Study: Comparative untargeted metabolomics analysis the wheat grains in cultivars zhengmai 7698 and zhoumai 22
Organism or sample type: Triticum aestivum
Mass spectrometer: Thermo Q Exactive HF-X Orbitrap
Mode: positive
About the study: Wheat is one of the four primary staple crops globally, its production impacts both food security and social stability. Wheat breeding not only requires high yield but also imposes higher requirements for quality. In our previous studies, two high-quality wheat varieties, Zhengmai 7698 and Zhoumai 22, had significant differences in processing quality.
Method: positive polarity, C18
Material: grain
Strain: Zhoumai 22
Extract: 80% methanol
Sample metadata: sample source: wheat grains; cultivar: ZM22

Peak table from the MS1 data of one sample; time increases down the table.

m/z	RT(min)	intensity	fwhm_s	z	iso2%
315.2296	10.34	7.4e6	5	1	-
533.2853	10.35	1.2e7	8	1	-
345.2382	10.35	6.2e6	3	-	-
483.3676	10.35	4.6e6	6	1	-
379.3183	10.36	5.4e6	5	-	-
447.3235	10.37	2.7e7	10	1	-
545.3427	10.37	8.1e6	8	-	-
653.4753	10.38	1.2e7	9	-	-
503.3708	10.38	1.2e7	5	1	-
687.4800	10.38	6.4e6	8	-	-
535.3604	10.38	5.1e6	5	1	-
631.4682	10.38	4.6e6	12	1	-
471.3447	10.39	5.8e6	6	1	-
418.3290	10.39	5.7e6	4	-	-
995.5911	10.39	5.5e6	17	-	-
760.5844	10.40	1.8e7	6	1	13
758.5696	10.40	1.8e7	6	1	-
918.7236	10.40	1.7e7	9	1	24
861.6576	10.40	1.2e7	24	1	19
857.6566	10.40	1.1e7	5	1	-
583.4609	10.40	8.8e6	5	1	-
520.3405	10.40	7.1e6	5	-	-
343.2694	10.40	7.0e6	7	1	30
669.4707	10.40	7.0e6	7	-	-
599.5073	10.40	5.1e6	5	1	-
766.5335	10.40	4.8e6	19	1	-
1203.8665	10.40	4.6e6	4	1	-
885.5435	10.40	4.4e6	20	1	-
889.6890	10.40	4.4e6	8	-	-
928.7279	10.40	4.2e6	6	-	-
848.6590	10.40	3.8e6	11	1	-
745.5009	10.40	3.8e6	10	-	-
709.4785	10.40	3.7e6	5	-	-
575.5038	10.41	2.8e7	12	1	9
551.4348	10.41	2.1e7	5	1	-
375.2962	10.41	1.9e7	6	1	12
780.5517	10.41	1.7e7	6	1	-
259.2455	10.41	1.6e7	42	1	-
345.2307	10.41	1.5e7	6	1	-
601.5193	10.41	9.6e6	23	1	-
